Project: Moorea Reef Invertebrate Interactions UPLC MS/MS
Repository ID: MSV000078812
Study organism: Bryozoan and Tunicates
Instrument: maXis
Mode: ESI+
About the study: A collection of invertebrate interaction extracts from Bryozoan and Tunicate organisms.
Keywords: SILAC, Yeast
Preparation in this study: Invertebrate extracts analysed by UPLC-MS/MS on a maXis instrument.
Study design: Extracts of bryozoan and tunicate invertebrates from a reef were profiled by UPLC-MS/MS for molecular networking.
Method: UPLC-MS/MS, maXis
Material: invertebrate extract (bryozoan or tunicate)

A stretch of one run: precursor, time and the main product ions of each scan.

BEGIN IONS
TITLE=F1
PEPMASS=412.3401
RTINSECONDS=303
91.0521 20
103.0556 22
107.0881 19
119.0847 100
120.0853 16
135.0782 20
157.1159 15
211.9947 16
243.1076 19
246.9714 16
269.9108 16
311.9855 17
323.1143 18
323.2823 21
360.7844 18
364.8190 20
404.8655 19
412.3374 41
END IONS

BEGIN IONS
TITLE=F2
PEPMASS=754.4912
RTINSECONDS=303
133.9787 24
177.1529 29
184.0757 22
285.1614 24
318.2454 20
323.1822 28
340.2797 100
341.2827 27
343.1877 25
368.3263 28
438.1911 49
450.1438 35
479.1788 31
604.8819 25
624.8059 27
640.7711 27
659.3257 36
711.9589 24
END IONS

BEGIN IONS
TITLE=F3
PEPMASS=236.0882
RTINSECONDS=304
101.0245 41
131.0004 100
133.9834 50
149.0101 43
156.9764 58
160.9838 38
170.9579 38
177.0075 74
181.0766 53
182.9765 36
191.9378 55
195.9012 46
198.9296 51
199.1017 36
200.9301 37
203.9496 51
211.9167 41
216.9231 50
END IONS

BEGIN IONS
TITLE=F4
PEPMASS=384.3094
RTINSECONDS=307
151.1063 9
168.0292 8
225.9017 7
253.9084 7
257.9750 7
276.2641 7
281.9160 10
291.1949 9
294.9130 7
296.1952 8
299.1292 7
313.2002 11
318.0927 10
327.8723 7
329.8778 7
340.2793 8
367.3611 8
384.3071 100
END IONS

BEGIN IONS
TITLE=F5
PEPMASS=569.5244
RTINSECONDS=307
131.0071 25
296.0001 27
296.2539 100
296.3219 32
297.2611 70
321.8391 24
338.1583 30
341.8882 51
378.8285 34
402.8429 24
408.1778 33
417.3383 26
437.1154 38
442.4878 34
454.1657 27
503.0226 26
541.1270 27
549.2728 27
END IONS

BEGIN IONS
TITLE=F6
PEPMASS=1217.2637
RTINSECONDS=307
195.1335 5
207.7963 4
296.2561 100
297.2572 31
298.2593 15
299.1085 5
299.1877 3
301.1415 5
317.1676 6
452.0869 7
491.4911 3
530.3134 4
804.3204 4
821.9247 3
943.9880 5
1015.9662 5
1096.5012 5
1155.2725 5
END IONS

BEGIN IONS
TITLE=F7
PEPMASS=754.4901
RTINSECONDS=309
134.9358 5
142.1622 6
201.1752 5
278.2212 5
296.6848 6
311.1708 5
340.2803 100
340.3416 6
341.2827 30
437.1941 22
438.2021 5
453.1700 5
552.7649 5
568.1761 5
621.7170 5
626.7908 5
631.1155 5
687.4998 6
END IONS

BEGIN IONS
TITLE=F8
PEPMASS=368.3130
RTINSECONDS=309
109.1000 22
126.9414 30
140.0665 20
141.1018 32
149.1299 22
169.0491 23
184.0732 29
242.9245 20
249.8867 39
258.9406 36
290.2825 20
294.8889 28
308.2935 23
316.9196 26
334.3087 38
341.2264 23
352.3189 100
368.3091 24
END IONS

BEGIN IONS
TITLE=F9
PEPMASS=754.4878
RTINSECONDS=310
139.0469 12
325.2701 15
335.8471 13
340.2796 100
341.2809 30
342.2809 14
437.1903 34
438.0600 15
438.1842 13
439.1972 13
446.8835 13
476.3487 14
506.7455 15
569.2485 19
587.8097 14
662.7109 12
671.7222 14
711.9695 12
END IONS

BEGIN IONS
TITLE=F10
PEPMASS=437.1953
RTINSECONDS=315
119.0806 5
164.1078 5
268.9935 5
277.1377 6
281.9362 5
303.1157 12
327.1455 5
328.1716 5
328.3148 8
329.3262 5
329.3869 6
346.9602 6
365.9294 5
366.9345 7
391.2747 5
395.1992 8
434.3783 12
437.1904 100
END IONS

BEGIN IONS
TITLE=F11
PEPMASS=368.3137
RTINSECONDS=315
113.0048 36
197.9863 38
207.0288 33
219.0815 31
244.8537 35
258.1030 35
260.9515 33
279.0549 31
280.9119 31
281.1353 36
287.9426 38
308.2869 32
322.3105 36
323.2289 32
334.0091 37
349.1272 32
352.3224 33
368.3114 100
END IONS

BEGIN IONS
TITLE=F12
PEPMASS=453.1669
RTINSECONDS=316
116.1535 25
135.0099 22
173.1363 22
174.1453 25
192.0618 24
195.0000 26
245.1464 24
300.2867 100
301.2956 27
308.9088 24
324.3383 25
344.3112 22
358.3406 23
363.8663 27
368.8916 23
388.3410 62
450.3797 37
451.3815 29
END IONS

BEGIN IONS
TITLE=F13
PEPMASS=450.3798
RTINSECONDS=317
132.0999 18
180.0743 23
211.1500 25
284.8727 23
296.0996 23
298.9815 21
300.2868 79
301.2974 30
302.2956 32
315.0213 19
317.0084 26
333.9763 27
364.8990 23
379.2625 20
388.3383 46
408.3670 24
414.2846 19
450.3762 100
END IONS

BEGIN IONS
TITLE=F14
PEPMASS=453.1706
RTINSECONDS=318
111.0785 55
119.0893 50
142.9342 50
144.9362 51
161.0368 56
183.1299 59
184.0720 59
191.0241 53
211.0894 56
244.2722 51
252.1434 55
263.1862 63
300.2968 56
340.2834 57
353.8369 69
417.8550 59
432.9633 50
450.3750 100
END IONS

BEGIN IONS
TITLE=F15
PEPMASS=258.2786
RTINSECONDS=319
66.9646 23
102.0888 22
105.0684 25
110.9758 22
127.0649 29
131.9720 21
141.0477 24
151.0087 30
157.1409 32
161.0949 25
162.1290 21
165.0264 32
168.0835 25
233.9664 29
234.9392 33
243.0954 32
250.9667 22
256.2603 100
END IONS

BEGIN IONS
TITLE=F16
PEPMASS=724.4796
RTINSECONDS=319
199.0793 15
254.1116 15
324.2525 11
331.8789 11
359.2713 14
395.3337 12
426.9420 12
437.1914 100
438.1920 27
438.2311 16
439.1971 13
481.9174 11
498.2480 15
501.2048 12
550.7661 12
598.7443 11
624.2896 11
683.3975 18
END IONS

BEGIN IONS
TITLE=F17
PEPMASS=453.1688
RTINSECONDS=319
109.1023 53
117.9568 63
127.0312 55
156.1005 74
173.1102 53
184.0705 63
256.9285 100
270.2902 77
311.2597 53
312.2599 52
319.9120 71
323.2177 59
329.8890 71
341.2306 66
342.8492 52
390.7872 53
434.3633 70
451.2631 53
END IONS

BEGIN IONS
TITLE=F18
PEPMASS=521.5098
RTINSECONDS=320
133.0894 44
202.0792 36
251.2346 36
362.9261 34
367.8801 38
377.4636 36
382.7295 56
422.9240 36
441.3799 40
442.4832 40
451.4907 66
453.4798 35
453.9882 36
478.1523 36
498.4839 100
498.9853 42
507.5006 46
508.4981 40
END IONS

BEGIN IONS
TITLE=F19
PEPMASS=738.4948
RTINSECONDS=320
184.0651 6
185.0757 6
296.9012 5
321.1583 7
338.3526 5
356.9077 6
380.3402 5
393.9982 5
437.1924 100
438.1920 51
440.2148 5
441.1965 5
488.8672 7
609.1703 5
627.7581 6
639.1113 5
647.3184 6
648.1840 5
END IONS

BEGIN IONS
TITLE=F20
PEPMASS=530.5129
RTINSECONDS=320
122.0001 15
333.2354 16
366.9270 16
405.4824 17
424.2954 17
433.4932 17
437.1897 100
439.1937 26
440.8122 15
454.8235 17
456.2753 14
457.2955 19
471.3355 15
498.4922 15
500.0210 19
510.5004 18
519.5187 16
528.2366 15
END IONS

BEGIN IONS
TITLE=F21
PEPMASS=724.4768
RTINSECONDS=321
290.9710 19
292.2685 20
310.1614 18
311.2342 20
332.2483 18
336.2081 20
423.1609 18
437.1114 20
437.1926 100
438.1990 32
523.3106 29
550.2242 17
584.1746 20
589.9189 19
630.7761 17
634.7186 17
642.1664 17
658.4424 20
END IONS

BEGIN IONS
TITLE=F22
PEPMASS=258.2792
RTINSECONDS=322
102.0667 34
119.0816 64
127.0046 40
145.0152 33
145.0343 36
171.1087 34
182.0869 56
195.0669 55
198.9264 34
199.9051 42
226.9763 32
231.9293 30
234.9469 65
236.9415 100
252.9454 34
253.9580 32
254.9536 42
256.2628 40
END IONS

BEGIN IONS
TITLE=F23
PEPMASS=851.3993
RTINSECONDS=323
104.1123 14
134.9960 14
184.1513 17
332.3173 16
422.3676 17
436.8703 14
437.1898 100
438.2021 24
486.2319 14
611.1646 14
627.7776 13
661.1656 12
675.3511 13
684.1147 14
711.1049 15
776.7908 13
808.0020 31
808.0433 15
END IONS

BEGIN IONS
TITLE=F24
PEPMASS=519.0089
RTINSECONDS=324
157.0960 41
184.0706 98
256.2626 47
299.0263 43
342.0393 41
395.9944 44
404.4977 45
410.0006 48
442.9960 51
451.4862 100
460.4948 39
472.0914 42
473.2329 39
474.8915 38
498.4904 77
507.5173 45
508.4980 41
517.1645 88
END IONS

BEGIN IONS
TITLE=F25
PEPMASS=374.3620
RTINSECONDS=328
119.8350 30
131.0893 32
142.0558 21
143.0175 27
150.1133 21
174.8233 27
183.0654 21
197.9696 30
200.1922 22
212.0732 23
214.0968 23
247.0092 25
249.9375 25
312.3246 100
331.2018 24
336.8653 27
372.3572 26
374.3651 37
END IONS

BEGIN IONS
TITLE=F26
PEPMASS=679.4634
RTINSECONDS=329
115.0759 8
117.0944 9
135.0030 9
140.9626 7
233.1760 7
262.0709 7
400.8538 7
437.1934 15
438.2110 8
438.7809 9
506.7729 7
546.8149 8
559.1719 8
567.2861 7
583.3678 7
601.3217 8
647.4196 8
679.4591 100
END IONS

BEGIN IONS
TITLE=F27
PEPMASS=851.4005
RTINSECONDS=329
168.0423 13
196.9550 14
230.0522 12
360.1654 10
361.2911 13
415.2124 10
437.1284 13
437.1898 100
437.3114 10
438.1977 53
439.2393 12
440.2069 14
604.3201 13
669.7087 10
693.6789 13
723.4958 10
739.1423 13
820.4666 10
END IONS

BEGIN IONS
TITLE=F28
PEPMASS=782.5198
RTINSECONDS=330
119.0782 10
277.1809 10
286.3014 10
330.8362 9
368.3120 100
369.3153 26
370.3218 20
371.3330 9
376.8920 10
414.2201 10
437.1982 16
438.1968 20
441.8652 9
544.7704 11
595.1434 10
627.7233 9
667.7286 10
759.9484 9
END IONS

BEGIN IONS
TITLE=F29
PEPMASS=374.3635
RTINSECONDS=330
102.0868 17
109.1023 22
132.0989 15
150.1106 15
151.1089 14
176.9231 15
215.1691 14
232.8512 15
240.9203 13
270.2477 15
284.2890 21
298.7203 16
300.3175 20
306.8359 14
312.3240 100
313.3245 15
336.8740 14
374.3584 40
END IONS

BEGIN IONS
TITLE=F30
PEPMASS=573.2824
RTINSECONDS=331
109.0981 30
130.0756 30
133.1078 22
142.9356 40
144.0493 23
188.1541 22
217.1928 22
251.7267 28
265.1323 30
293.2761 28
305.2810 25
313.1885 23
385.1654 24
396.8301 28
419.3038 25
429.8320 28
437.1871 61
573.2813 100
END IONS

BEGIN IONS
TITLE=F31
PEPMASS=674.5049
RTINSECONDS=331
117.0900 80
175.1312 42
197.1253 37
214.0037 33
251.1810 30
258.2774 100
259.2834 30
298.1191 35
357.2272 31
361.8585 31
365.2108 36
407.3069 35
430.8305 32
446.8083 32
451.2928 32
496.1460 43
522.1243 32
629.1344 37
END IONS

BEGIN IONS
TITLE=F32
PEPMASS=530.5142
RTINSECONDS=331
258.2757 23
271.2132 27
327.9016 23
329.2500 25
356.3143 23
402.2050 23
404.4858 24
409.2681 28
424.4654 25
437.1920 100
437.2426 29
438.1982 35
442.4843 28
443.8367 22
477.2529 24
490.1611 26
518.9931 23
528.3555 27
END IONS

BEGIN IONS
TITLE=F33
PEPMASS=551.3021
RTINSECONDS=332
115.9586 97
143.0508 57
145.1015 55
146.0542 53
153.9707 64
239.0593 62
330.0842 63
388.8965 55
397.6627 58
408.3030 59
410.8430 57
415.3544 55
437.1906 78
451.3351 63
453.3358 100
454.3271 83
472.3561 71
501.2361 55
END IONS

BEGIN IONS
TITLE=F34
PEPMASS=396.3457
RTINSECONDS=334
120.0920 29
128.0713 29
149.1326 30
151.1114 31
234.2281 29
234.9135 24
283.0463 37
299.9076 21
306.3171 24
310.2143 27
311.3047 21
321.2898 22
336.3268 100
336.8653 22
346.8493 23
355.1627 31
359.2526 27
396.3425 44
END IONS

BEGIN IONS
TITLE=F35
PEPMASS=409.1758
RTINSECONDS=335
144.0874 36
162.9354 42
182.0817 40
184.0705 40
197.9807 48
248.9353 40
271.2066 40
289.0068 49
292.9015 39
295.9526 46
306.3136 38
322.3035 36
323.3148 38
350.9023 38
360.8452 40
363.1952 44
387.9810 39
409.1725 100
END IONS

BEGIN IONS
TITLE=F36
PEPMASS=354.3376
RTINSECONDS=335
106.0866 34
109.1002 12
131.0050 18
157.1011 17
188.9652 13
213.9280 18
226.1771 17
227.1113 17
230.9253 18
256.2372 14
272.8916 26
278.9520 17
310.2422 14
336.3318 27
337.3239 18
339.3594 17
345.8128 15
354.3354 100
END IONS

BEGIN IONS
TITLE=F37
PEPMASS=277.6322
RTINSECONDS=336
81.9199 43
98.9759 43
113.8607 38
119.0806 59
135.0816 39
138.9602 34
140.9839 36
143.0008 39
152.9497 44
154.9545 44
165.0009 39
213.0532 36
213.0794 36
216.9378 35
229.0156 46
234.9514 100
236.9451 39
258.9442 50
END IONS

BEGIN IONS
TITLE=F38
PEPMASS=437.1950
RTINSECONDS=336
144.0229 3
169.0473 3
184.0758 3
194.0682 3
244.0776 3
264.8052 3
294.8723 3
303.1211 20
304.1120 3
324.2858 4
328.3193 4
329.3241 3
335.3955 3
343.8368 3
412.3196 3
430.7271 3
434.3849 3
437.1922 100
END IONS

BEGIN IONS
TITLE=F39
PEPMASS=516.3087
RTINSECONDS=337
111.0659 18
120.0920 19
127.0559 15
135.0746 17
142.9381 21
146.9841 18
165.1286 19
166.0577 16
184.0728 100
259.1042 16
289.0980 18
308.8634 15
313.2447 16
390.4176 19
403.2985 15
428.1840 16
439.2487 20
514.4175 18
END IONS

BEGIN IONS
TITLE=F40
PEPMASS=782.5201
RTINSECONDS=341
184.0663 3
368.3123 100
369.3158 22
370.3185 3
437.1914 31
437.2372 3
438.1989 6
END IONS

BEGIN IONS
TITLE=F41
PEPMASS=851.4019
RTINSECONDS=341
301.2107 12
302.2990 11
354.7090 12
359.1731 15
435.9770 11
437.1920 100
437.2620 14
438.1874 22
438.2746 13
440.8495 14
529.1235 11
535.1523 18
594.2554 15
720.8762 14
807.9874 18
808.9688 11
809.0051 12
809.3999 11
END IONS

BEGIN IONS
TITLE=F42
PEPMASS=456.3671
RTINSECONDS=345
104.1104 5
117.0686 5
133.0803 7
159.8452 5
160.1346 7
184.0732 7
200.1950 6
212.2412 5
219.9598 5
247.9761 5
349.8897 5
350.8540 6
362.4414 5
401.3399 7
408.2427 5
408.9825 6
430.7273 5
456.3653 100
END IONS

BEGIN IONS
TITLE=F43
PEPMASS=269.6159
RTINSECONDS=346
103.0760 51
104.1043 51
107.0574 48
107.0823 46
107.0962 47
109.1003 47
111.0073 56
136.9303 100
143.9443 45
147.1138 52
154.9348 75
156.9715 46
158.9613 65
178.0570 64
182.0657 64
192.9616 66
218.9786 51
228.9825 46
END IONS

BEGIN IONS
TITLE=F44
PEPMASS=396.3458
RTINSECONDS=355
86.9785 7
104.1022 7
109.1002 7
149.0063 7
150.1081 8
151.1138 7
185.0351 8
230.9430 8
253.0791 7
287.8617 8
291.2190 8
305.2979 9
309.9008 7
335.3883 8
336.3257 24
337.0185 8
338.3439 18
396.3425 100
END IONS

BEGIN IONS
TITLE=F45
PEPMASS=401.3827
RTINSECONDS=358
103.0435 7
107.0866 7
129.0908 7
133.1053 11
160.0991 9
194.9113 7
256.2644 8
265.1255 7
312.3181 8
337.3324 11
338.3409 100
339.3423 39
340.3471 14
344.9291 9
382.3598 15
398.3883 7
399.3595 8
401.3794 42
END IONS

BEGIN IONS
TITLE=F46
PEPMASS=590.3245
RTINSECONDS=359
61.8920 16
105.0662 15
142.9411 19
146.9795 49
163.1129 14
163.1434 17
184.0702 19
207.9933 26
224.1443 17
249.0919 15
373.8817 17
381.0265 15
385.2802 26
410.3263 17
471.2311 16
514.8319 15
531.2439 100
534.2779 15
END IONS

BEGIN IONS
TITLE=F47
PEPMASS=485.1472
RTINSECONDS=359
104.1081 91
136.0493 62
172.1195 51
184.0742 100
212.2411 56
217.0370 55
239.9977 56
244.1661 68
277.0016 57
277.1010 55
292.9010 68
331.9146 52
347.1858 58
394.9456 69
410.8422 59
437.1776 72
445.3204 59
485.1505 76
END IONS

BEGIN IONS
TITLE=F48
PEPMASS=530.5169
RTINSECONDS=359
116.9823 44
143.0814 41
155.0137 41
168.0796 43
386.2819 55
387.9647 42
389.2621 100
390.2658 44
393.3504 45
434.5118 41
452.5012 42
459.3429 39
464.9013 42
472.0475 40
472.3025 46
475.1770 40
499.3089 48
528.3435 61
END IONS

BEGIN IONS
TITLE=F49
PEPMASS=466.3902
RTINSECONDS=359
95.0870 34
104.1064 35
121.0659 35
136.1236 29
149.1348 30
184.0756 54
220.9369 29
270.1394 28
318.8486 30
325.2646 52
326.2679 36
341.1713 30
346.9857 38
350.8794 29
352.3104 31
429.8312 29
460.3068 30
466.3865 100
END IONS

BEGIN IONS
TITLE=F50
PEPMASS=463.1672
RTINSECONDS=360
184.0756 42
230.0911 26
243.9362 26
263.2374 27
325.2745 56
329.9210 24
331.1830 25
333.7143 32
351.0369 36
365.8832 28
368.8950 25
368.9943 30
397.8642 26
407.0985 100
408.1124 49
417.2355 39
440.6945 26
460.3557 36
END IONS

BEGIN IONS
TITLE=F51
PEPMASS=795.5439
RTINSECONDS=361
104.1062 18
133.0985 15
196.0682 17
352.3379 18
376.3203 15
378.3302 33
396.3441 22
397.3489 17
418.8880 20
422.3554 15
437.1900 19
467.2246 19
548.7743 16
617.1928 15
654.4370 16
718.2830 15
719.3815 14
795.5403 100
END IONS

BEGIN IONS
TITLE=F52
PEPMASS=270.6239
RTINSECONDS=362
93.9289 71
136.9298 100
138.9578 63
154.9394 59
168.9924 75
169.0518 66
180.9517 59
183.0410 87
184.0718 63
192.9615 59
198.9838 61
204.9335 59
208.9506 59
212.9254 59
228.9749 62
242.2472 91
243.2475 61
254.2828 66
END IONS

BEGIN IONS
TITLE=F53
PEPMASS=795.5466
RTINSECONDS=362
184.0753 21
184.9755 15
242.9155 17
378.3799 21
379.3361 18
396.3385 19
398.8849 16
406.3238 17
431.3051 16
437.2613 20
439.1932 19
462.4520 15
512.4705 36
519.2375 18
536.1835 19
661.9843 26
703.2190 29
795.5417 100
END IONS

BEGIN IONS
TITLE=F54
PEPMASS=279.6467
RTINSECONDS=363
97.1010 40
104.1082 57
107.0860 42
109.1001 44
112.9921 42
119.0110 39
133.0961 41
149.0206 98
154.9395 45
158.0421 53
169.0466 46
184.0724 100
192.9541 40
210.0329 44
230.1455 49
236.9816 40
240.0625 45
253.9529 43
END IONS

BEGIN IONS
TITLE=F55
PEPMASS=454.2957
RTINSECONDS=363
126.8765 43
142.9436 37
155.0881 39
171.0748 39
171.9683 36
198.0421 39
218.1197 37
247.2340 32
282.2735 38
309.1988 40
310.3716 35
313.2683 100
341.2266 35
366.7819 36
387.8826 31
398.3247 33
407.1940 33
434.8670 34
END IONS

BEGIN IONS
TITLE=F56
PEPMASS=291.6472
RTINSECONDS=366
104.1083 43
112.9894 60
113.0873 54
138.9673 49
139.8903 44
162.9506 56
165.0546 50
185.1000 46
198.2243 52
203.1027 44
211.9804 41
221.1176 49
232.9271 48
242.9218 41
244.9441 49
249.1872 100
250.1765 41
250.9389 41
END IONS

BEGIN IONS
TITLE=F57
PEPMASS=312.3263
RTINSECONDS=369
107.0523 10
118.1232 11
137.0886 11
160.1219 10
162.0809 11
184.0718 13
206.8572 11
229.0217 13
232.9635 10
253.2025 10
255.9953 17
258.2794 15
268.2668 15
294.3114 12
296.3086 11
300.9141 12
310.3093 32
312.3237 100
END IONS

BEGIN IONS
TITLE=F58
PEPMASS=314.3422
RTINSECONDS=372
104.1063 16
111.0471 14
119.8611 17
127.8575 14
156.1721 17
157.1768 26
158.1949 15
174.1843 23
175.1909 15
202.2147 46
211.9428 14
240.2662 14
258.2798 29
294.9213 15
296.3267 30
296.9183 14
312.3313 18
314.3384 100
END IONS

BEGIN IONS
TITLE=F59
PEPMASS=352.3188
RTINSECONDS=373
106.0850 51
121.0989 56
136.9348 56
159.1995 55
172.9479 51
184.0731 54
222.9016 56
230.9238 100
242.9217 69
253.9150 52
256.2849 65
257.8794 71
262.8958 59
277.0318 62
294.3123 56
296.9285 62
316.2369 69
336.3214 90
END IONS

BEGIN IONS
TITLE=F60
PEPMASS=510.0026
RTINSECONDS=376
104.1072 57
151.0111 37
184.0712 77
200.1217 38
213.1345 38
269.2252 32
293.1500 32
305.9307 34
339.2900 59
352.3157 33
434.3300 34
453.2722 38
465.1678 50
478.4001 32
490.9626 36
507.2929 100
507.3628 35
507.4231 51
END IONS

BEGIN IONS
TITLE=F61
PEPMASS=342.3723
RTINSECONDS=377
106.0841 12
111.9333 11
153.1253 12
156.1800 11
162.9582 11
174.1807 10
212.2370 10
216.9143 13
228.2353 13
230.2398 25
255.0954 13
270.0483 10
278.8191 11
287.3186 11
298.3066 14
327.0844 10
340.0559 12
342.3730 100
END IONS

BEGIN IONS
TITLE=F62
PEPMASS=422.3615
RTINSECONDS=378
107.0862 7
134.0664 10
144.1066 8
149.0962 13
163.0827 12
257.2666 11
265.2651 8
295.1935 12
312.1862 7
314.7286 7
357.1483 8
357.3549 13
358.3634 15
370.9040 8
394.3893 8
394.9543 9
404.2950 8
422.3599 100
END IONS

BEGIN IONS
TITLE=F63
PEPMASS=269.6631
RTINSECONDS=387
58.9472 83
83.9830 85
99.0471 96
105.1111 100
130.9981 90
140.9250 85
178.9656 94
180.9480 79
180.9668 98
183.1190 94
184.0730 88
190.9442 88
191.0212 83
191.9460 94
196.9213 87
216.9845 88
219.0549 85
249.1297 83
END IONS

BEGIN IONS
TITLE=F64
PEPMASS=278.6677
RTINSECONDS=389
104.1073 55
112.9922 68
125.9999 26
136.9331 39
157.9122 30
159.1418 25
162.9440 42
179.1136 45
180.9557 35
184.0735 100
192.9561 40
210.9664 36
221.1272 27
226.0181 26
235.1676 27
235.9522 26
254.9865 30
275.9437 28
END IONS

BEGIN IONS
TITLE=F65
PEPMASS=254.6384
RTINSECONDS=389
123.0392 20
136.9302 21
139.1197 28
142.0201 21
145.1062 25
149.0111 22
158.9261 24
170.9657 28
174.9836 30
193.0305 24
195.1142 19
210.9680 19
214.9269 38
234.9461 100
235.9480 25
236.9404 19
243.9582 19
252.9624 19
END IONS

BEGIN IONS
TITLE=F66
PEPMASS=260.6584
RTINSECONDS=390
112.9912 53
113.9902 40
130.0280 38
136.9283 39
138.9344 39
139.0306 50
142.0155 37
143.9969 43
149.0160 45
152.9531 47
162.9456 46
169.9920 42
180.9536 47
184.0709 100
221.9139 39
236.9441 69
238.0271 36
240.0351 41
END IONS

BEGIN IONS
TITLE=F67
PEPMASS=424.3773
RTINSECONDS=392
123.0482 11
149.0938 12
150.0961 12
165.9246 10
166.9895 10
167.0563 10
171.1740 12
224.9823 10
233.0972 12
246.1223 16
256.2541 12
257.2731 10
274.9537 11
306.9790 13
326.1465 11
339.2204 11
376.3215 20
424.3744 100
END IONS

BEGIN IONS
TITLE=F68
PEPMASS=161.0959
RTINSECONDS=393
105.0615 22
116.0615 21
117.0428 21
117.0708 36
118.0779 20
119.0604 20
121.0636 54
127.0538 19
130.9368 20
131.0480 100
131.0689 20
132.0600 21
133.0757 17
145.0614 45
146.0707 38
146.1457 21
147.0753 23
154.9769 17
END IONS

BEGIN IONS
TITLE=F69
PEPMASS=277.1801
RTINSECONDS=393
50.9926 38
101.0606 37
121.0267 35
131.0871 35
132.0910 42
145.0992 40
149.0225 95
152.9508 37
154.9412 67
159.1181 100
160.1347 36
165.0572 37
177.7838 40
179.1057 38
185.1354 37
190.9720 39
235.1686 77
245.0564 38
END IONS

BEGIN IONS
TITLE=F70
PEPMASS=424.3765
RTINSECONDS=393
109.1087 13
123.0438 12
123.1148 16
172.9560 16
184.0693 12
230.2184 15
233.9422 15
235.1759 14
244.2506 12
245.0408 12
250.1263 14
313.2083 16
314.9229 14
349.2504 13
365.1807 12
392.2791 14
421.3307 13
424.3761 100
END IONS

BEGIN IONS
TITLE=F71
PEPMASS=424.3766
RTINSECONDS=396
105.0684 22
128.0622 28
133.0985 16
161.9619 16
181.0204 15
216.9846 16
246.9903 19
251.1777 18
260.9162 20
315.1802 16
320.8446 18
341.2342 18
342.2563 17
354.2559 18
379.2393 16
386.8725 18
404.3216 17
424.3724 100
END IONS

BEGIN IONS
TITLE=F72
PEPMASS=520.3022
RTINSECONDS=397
54.0523 23
104.0616 23
104.1070 21
105.1173 20
146.9771 26
184.0712 37
184.1028 18
186.1053 19
189.9837 36
207.9946 19
254.0069 19
415.2577 24
433.2687 100
434.2702 30
459.2812 64
460.2795 28
517.3223 20
520.2973 21
END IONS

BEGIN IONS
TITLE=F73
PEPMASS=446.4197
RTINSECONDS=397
107.0120 28
128.9529 23
136.9334 31
149.0961 31
223.0115 23
246.2345 23
296.3530 25
340.3562 38
341.3562 23
381.3532 24
383.1593 24
384.3420 23
384.3808 84
385.3890 46
389.1217 23
415.1839 24
419.1628 27
446.4182 100
END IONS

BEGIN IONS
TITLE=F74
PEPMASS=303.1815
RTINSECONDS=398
109.0690 33
119.0112 38
121.0144 41
122.9951 31
128.0623 31
136.9313 32
137.0085 62
138.0111 47
153.0027 100
154.0129 35
154.9397 49
155.9986 31
171.0119 61
179.0004 29
194.9226 32
214.9969 31
269.1437 29
285.1918 38
END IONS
